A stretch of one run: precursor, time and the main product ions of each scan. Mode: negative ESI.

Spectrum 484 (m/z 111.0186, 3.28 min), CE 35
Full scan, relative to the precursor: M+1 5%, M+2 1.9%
moz 102.8512, h 73 / moz 102.0158, h 87 / moz 94.0882, h 85 / moz 88.9931, h 80 / moz 69.0329, h 87 /
moz 68.9943, h 1000 / moz 63.0452, h 76

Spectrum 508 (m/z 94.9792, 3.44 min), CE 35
moz 94.9791, h 612 / moz 76.9686, h 1000

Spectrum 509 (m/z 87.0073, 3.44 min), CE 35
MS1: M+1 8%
moz 87.0074, h 1000 / moz 71.5062, h 62 / moz 70.5250, h 61 / moz 69.1084, h 72 / moz 56.7853, h 62

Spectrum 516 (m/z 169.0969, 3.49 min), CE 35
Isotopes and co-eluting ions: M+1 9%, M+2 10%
moz 169.0972, h 1000 / moz 114.9368, h 52 / moz 109.9808, h 64 / moz 71.0124, h 104 / moz 70.9000, h 49 /
moz 65.9874, h 41

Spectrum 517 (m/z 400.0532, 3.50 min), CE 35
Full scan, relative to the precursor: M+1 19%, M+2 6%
moz 382.0425, h 196 / moz 364.0315, h 236 / moz 310.0228, h 176 / moz 304.0652, h 197 / moz 301.0226, h 172 /
moz 244.0995, h 206 / moz 226.0885, h 1000 / moz 172.9565, h 234 / moz 166.0530, h 125 / moz 154.9462, h 184

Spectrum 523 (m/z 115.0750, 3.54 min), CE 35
moz 115.0749, h 514 / moz 76.0445, h 42 / moz 71.0489, h 186 / moz 71.0124, h 1000 / moz 68.9945, h 131 /
moz 59.0125, h 47

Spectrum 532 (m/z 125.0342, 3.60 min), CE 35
moz 125.0341, h 1000 / moz 102.4106, h 345 / moz 97.1231, h 331

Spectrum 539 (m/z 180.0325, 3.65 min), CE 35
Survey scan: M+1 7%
moz 163.0380, h 662 / moz 151.0150, h 1000 / moz 135.0439, h 478 / moz 119.0494, h 221 / moz 108.0439, h 345 /
moz 86.0923, h 128 / moz 80.9633, h 118 / moz 72.9915, h 134 / moz 62.9626, h 527

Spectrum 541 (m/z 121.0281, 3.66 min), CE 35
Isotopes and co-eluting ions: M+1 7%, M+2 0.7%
moz 121.0281, h 1000 / moz 93.0331, h 242 / moz 79.9560, h 52 / moz 63.0567, h 30 / moz 59.9441, h 28 /
moz 57.9597, h 29

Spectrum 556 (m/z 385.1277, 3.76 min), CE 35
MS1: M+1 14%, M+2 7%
moz 166.0166, h 1000 / moz 79.9558, h 43

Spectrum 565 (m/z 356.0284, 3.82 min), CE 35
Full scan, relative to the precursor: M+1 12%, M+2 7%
moz 166.0166, h 1000 / moz 79.9557, h 39

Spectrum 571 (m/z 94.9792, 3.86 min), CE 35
moz 94.9791, h 561 / moz 76.9686, h 1000

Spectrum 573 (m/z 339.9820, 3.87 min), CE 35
moz 166.0166, h 1000 / moz 106.9792, h 21 / moz 79.9556, h 45

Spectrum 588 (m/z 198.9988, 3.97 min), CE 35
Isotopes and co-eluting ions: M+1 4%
moz 181.1329, h 22 / moz 180.9429, h 23 / moz 146.9861, h 146 / moz 141.0290, h 41 / moz 128.9954, h 1000 /
moz 124.9995, h 37 / moz 124.0055, h 23 / moz 68.9943, h 243 / moz 58.9925, h 222

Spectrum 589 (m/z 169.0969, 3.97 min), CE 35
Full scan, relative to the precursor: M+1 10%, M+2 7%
moz 169.0969, h 1000 / moz 140.0707, h 39 / moz 125.0953, h 104 / moz 82.9594, h 42 / moz 81.9517, h 106 /
moz 71.0124, h 78 / moz 70.9884, h 33

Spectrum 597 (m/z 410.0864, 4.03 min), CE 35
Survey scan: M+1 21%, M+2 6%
moz 166.0526, h 24 / moz 166.0167, h 1000 / moz 164.0700, h 37 / moz 79.9557, h 37

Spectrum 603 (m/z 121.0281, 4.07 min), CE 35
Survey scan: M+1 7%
moz 121.0280, h 1000 / moz 93.0330, h 263 / moz 79.9561, h 57 / moz 65.8828, h 45 / moz 63.9549, h 37 /
moz 58.0853, h 41

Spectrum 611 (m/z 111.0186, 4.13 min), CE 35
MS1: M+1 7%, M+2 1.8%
moz 111.0186, h 1000 / moz 83.0124, h 87

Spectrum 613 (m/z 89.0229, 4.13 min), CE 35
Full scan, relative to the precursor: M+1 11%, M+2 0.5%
moz 74.9893, h 1000 / moz 74.0224, h 292 / moz 73.0193, h 694 / moz 72.9917, h 265 / moz 71.0125, h 83 /
moz 59.0124, h 952 / moz 58.0045, h 149

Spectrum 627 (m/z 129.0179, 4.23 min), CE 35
moz 129.0168, h 65 / moz 89.0231, h 40 / moz 88.0392, h 232 / moz 85.0281, h 273 / moz 83.0124, h 41 /
moz 68.9943, h 957 / moz 67.0175, h 524 / moz 58.9925, h 1000 / moz 58.0283, h 80 / moz 57.0332, h 265

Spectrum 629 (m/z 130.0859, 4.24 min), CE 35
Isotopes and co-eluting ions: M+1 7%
moz 130.0859, h 1000 / moz 88.0390, h 84 / moz 87.0436, h 13 / moz 68.0208, h 6 / moz 58.0284, h 24

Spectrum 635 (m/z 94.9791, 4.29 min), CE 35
moz 94.9791, h 501 / moz 76.9686, h 1000

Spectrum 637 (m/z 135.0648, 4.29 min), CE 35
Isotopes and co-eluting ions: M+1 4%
moz 135.0644, h 147 / moz 109.9406, h 267 / moz 94.9789, h 56 / moz 92.0240, h 593 / moz 90.9699, h 84 /
moz 87.0437, h 1000 / moz 85.0280, h 178 / moz 71.0124, h 120 / moz 69.0331, h 91 / moz 55.0174, h 62

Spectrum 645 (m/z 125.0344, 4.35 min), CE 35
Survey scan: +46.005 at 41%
moz 125.0336, h 1000 / moz 82.7086, h 920 / moz 63.1618, h 727

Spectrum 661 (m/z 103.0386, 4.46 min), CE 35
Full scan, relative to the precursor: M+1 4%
moz 103.0386, h 188 / moz 73.0281, h 1000 / moz 60.0077, h 40 / moz 59.0237, h 119 / moz 59.0124, h 59 /
moz 57.0332, h 29

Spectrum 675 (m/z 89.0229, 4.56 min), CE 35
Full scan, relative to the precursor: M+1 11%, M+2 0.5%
moz 89.0230, h 1000 / moz 87.0074, h 28 / moz 71.0125, h 31 / moz 59.8975, h 6

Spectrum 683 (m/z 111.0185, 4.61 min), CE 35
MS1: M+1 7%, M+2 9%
moz 111.0186, h 1000 / moz 83.0123, h 376 / moz 66.5574, h 37 / moz 61.5076, h 39 / moz 56.4479, h 35 /
moz 56.0824, h 32 / moz 55.5538, h 37 / moz 54.1456, h 40

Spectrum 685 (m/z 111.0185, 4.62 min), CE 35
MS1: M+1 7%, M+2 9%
moz 88.6383, h 118 / moz 69.7180, h 108 / moz 68.9943, h 1000 / moz 59.1760, h 93 / moz 55.6617, h 113

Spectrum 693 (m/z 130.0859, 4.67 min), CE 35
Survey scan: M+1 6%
moz 130.0859, h 1000 / moz 84.0802, h 7

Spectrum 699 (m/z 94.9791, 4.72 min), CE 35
moz 94.9791, h 491 / moz 76.9685, h 1000

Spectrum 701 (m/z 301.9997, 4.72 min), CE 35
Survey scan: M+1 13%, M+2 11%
moz 128.0688, h 21 / moz 128.0338, h 1000

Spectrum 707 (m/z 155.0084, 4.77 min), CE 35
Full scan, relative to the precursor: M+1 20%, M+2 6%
moz 112.0221, h 117 / moz 111.0186, h 1000

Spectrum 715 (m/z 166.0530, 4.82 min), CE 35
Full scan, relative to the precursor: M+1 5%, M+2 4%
moz 166.0530, h 1000 / moz 80.9637, h 31 / moz 79.9558, h 337 / moz 68.9943, h 40

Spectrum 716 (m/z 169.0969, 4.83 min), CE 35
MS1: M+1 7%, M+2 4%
moz 169.0968, h 1000 / moz 130.0859, h 78 / moz 125.0957, h 44 / moz 98.0231, h 29 / moz 95.0400, h 26 /
moz 94.9793, h 243 / moz 82.8693, h 26 / moz 81.9518, h 44 / moz 79.9559, h 44 / moz 71.0123, h 70

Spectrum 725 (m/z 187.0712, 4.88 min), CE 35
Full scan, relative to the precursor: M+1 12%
moz 187.0713, h 305 / moz 169.0605, h 197 / moz 148.0424, h 56 / moz 145.0605, h 859 / moz 143.0812, h 87 /
moz 128.0340, h 154 / moz 127.0498, h 827 / moz 125.0706, h 1000 / moz 101.0705, h 103 / moz 58.0284, h 337

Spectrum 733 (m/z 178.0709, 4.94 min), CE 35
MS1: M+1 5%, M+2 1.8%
moz 116.0702, h 69 / moz 60.9917, h 1000

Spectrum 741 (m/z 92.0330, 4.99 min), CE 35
moz 92.0331, h 1000 / moz 90.0175, h 27 / moz 74.0225, h 25 / moz 73.0102, h 13

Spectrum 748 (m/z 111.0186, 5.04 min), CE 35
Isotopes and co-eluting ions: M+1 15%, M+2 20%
moz 111.0184, h 914 / moz 83.0124, h 1000 / moz 71.0122, h 142

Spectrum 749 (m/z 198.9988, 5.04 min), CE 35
moz 146.9863, h 116 / moz 128.9954, h 755 / moz 80.9732, h 286 / moz 78.9576, h 21 / moz 68.9943, h 212 /
moz 62.9627, h 1000 / moz 58.9925, h 161

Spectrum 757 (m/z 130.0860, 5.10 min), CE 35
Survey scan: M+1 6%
moz 130.1292, h 10 / moz 130.1201, h 8 / moz 130.0859, h 1000 / moz 130.0623, h 7 / moz 130.0486, h 9 /
moz 130.0396, h 34

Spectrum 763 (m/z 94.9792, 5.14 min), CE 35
moz 94.9791, h 494 / moz 76.9686, h 1000

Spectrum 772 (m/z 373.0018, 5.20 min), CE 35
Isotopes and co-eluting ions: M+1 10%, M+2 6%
moz 199.0366, h 1000 / moz 198.9557, h 50 / moz 129.0179, h 28 / moz 80.9732, h 36 / moz 62.9627, h 206

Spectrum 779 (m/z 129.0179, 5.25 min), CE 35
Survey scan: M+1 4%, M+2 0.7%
moz 129.0177, h 89 / moz 99.0067, h 35 / moz 85.0281, h 204 / moz 83.0125, h 43 / moz 71.0124, h 50 /
moz 68.9943, h 566 / moz 68.0209, h 39 / moz 67.0175, h 1000 / moz 58.9925, h 638 / moz 57.0332, h 416

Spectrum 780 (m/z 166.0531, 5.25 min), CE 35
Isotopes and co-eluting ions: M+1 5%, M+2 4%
moz 166.0530, h 1000 / moz 80.9638, h 32 / moz 79.9559, h 373 / moz 68.9943, h 43

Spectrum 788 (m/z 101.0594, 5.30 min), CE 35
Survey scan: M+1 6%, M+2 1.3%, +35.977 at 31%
moz 73.0281, h 73 / moz 60.0270, h 27 / moz 60.0077, h 169 / moz 59.0237, h 1000 / moz 57.0332, h 76

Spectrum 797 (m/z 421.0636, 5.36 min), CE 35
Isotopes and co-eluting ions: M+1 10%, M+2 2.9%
moz 199.0366, h 1000 / moz 166.0533, h 31 / moz 80.9730, h 27 / moz 62.9627, h 164

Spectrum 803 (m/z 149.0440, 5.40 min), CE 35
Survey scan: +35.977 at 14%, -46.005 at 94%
moz 136.0149, h 187 / moz 122.0354, h 113 / moz 108.0190, h 1000 / moz 106.9791, h 265 / moz 79.9557, h 96

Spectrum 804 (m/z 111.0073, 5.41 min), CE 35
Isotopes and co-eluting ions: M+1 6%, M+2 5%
moz 105.3366, h 110 / moz 92.9738, h 107 / moz 85.0280, h 136 / moz 68.9943, h 1000 / moz 57.6128, h 105

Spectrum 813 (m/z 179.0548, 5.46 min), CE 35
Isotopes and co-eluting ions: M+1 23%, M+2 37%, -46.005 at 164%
moz 179.0551, h 1000 / moz 161.0443, h 363 / moz 108.9326, h 478 / moz 87.0071, h 324 / moz 79.9225, h 270 /
moz 78.9844, h 394 / moz 71.0123, h 355 / moz 63.0482, h 290 / moz 59.0815, h 274

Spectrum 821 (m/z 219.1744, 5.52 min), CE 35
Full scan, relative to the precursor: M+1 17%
moz 219.1745, h 1000 / moz 144.0441, h 5

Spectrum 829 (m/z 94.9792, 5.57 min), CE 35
moz 94.9791, h 470 / moz 76.9685, h 1000

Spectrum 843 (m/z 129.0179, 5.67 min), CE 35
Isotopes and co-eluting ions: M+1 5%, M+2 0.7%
moz 129.0178, h 100 / moz 85.0282, h 133 / moz 83.0122, h 53 / moz 71.0123, h 46 / moz 68.9943, h 161 /
moz 68.0208, h 24 / moz 67.0175, h 1000 / moz 58.9925, h 200 / moz 57.0332, h 419 / moz 55.0175, h 27

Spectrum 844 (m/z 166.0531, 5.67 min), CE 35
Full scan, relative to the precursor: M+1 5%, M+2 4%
moz 166.0530, h 1000 / moz 80.9637, h 31 / moz 79.9559, h 347 / moz 68.9944, h 38

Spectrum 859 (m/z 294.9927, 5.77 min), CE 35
moz 232.9920, h 492 / moz 189.0011, h 74 / moz 188.9852, h 417 / moz 155.0143, h 1000 / moz 144.9949, h 202 /
moz 138.9863, h 933 / moz 129.0181, h 183 / moz 120.9756, h 496 / moz 111.0074, h 972 / moz 83.0126, h 230

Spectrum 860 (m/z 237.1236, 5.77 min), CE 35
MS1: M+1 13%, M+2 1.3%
moz 237.1237, h 1000 / moz 193.1333, h 149 / moz 191.8914, h 16 / moz 166.0531, h 378 / moz 114.0548, h 31 /
moz 113.9478, h 16 / moz 65.0978, h 14 / moz 61.9899, h 16 / moz 61.9868, h 51

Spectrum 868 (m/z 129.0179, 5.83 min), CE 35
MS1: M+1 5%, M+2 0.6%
moz 102.0183, h 146 / moz 88.0390, h 1000 / moz 87.0438, h 178 / moz 70.0284, h 178

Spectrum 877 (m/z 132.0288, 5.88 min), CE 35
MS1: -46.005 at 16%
moz 132.0285, h 537 / moz 114.9306, h 274 / moz 114.0186, h 285 / moz 102.0184, h 742 / moz 90.9699, h 618 /
moz 88.0391, h 436 / moz 70.0284, h 1000

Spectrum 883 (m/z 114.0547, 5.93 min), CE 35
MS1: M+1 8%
moz 114.0547, h 1000 / moz 112.0389, h 7 / moz 71.0123, h 12 / moz 66.0335, h 23

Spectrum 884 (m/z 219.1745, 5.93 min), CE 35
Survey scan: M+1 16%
moz 219.1747, h 1000 / moz 114.0547, h 8

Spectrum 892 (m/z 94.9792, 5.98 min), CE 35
moz 94.9791, h 499 / moz 76.9686, h 1000

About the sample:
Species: Mus musculus
Acquired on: Thermo Q Exactive Orbitrap
Preparation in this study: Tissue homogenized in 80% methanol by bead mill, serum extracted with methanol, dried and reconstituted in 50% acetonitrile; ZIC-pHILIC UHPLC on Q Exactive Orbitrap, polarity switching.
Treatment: 13C-glucose infusion of dam for 3 hours
Time: embryonic day 18
Health: normal pregnancy (euglycemic)
Genotype: wild type dam
Material: fetal brain
Data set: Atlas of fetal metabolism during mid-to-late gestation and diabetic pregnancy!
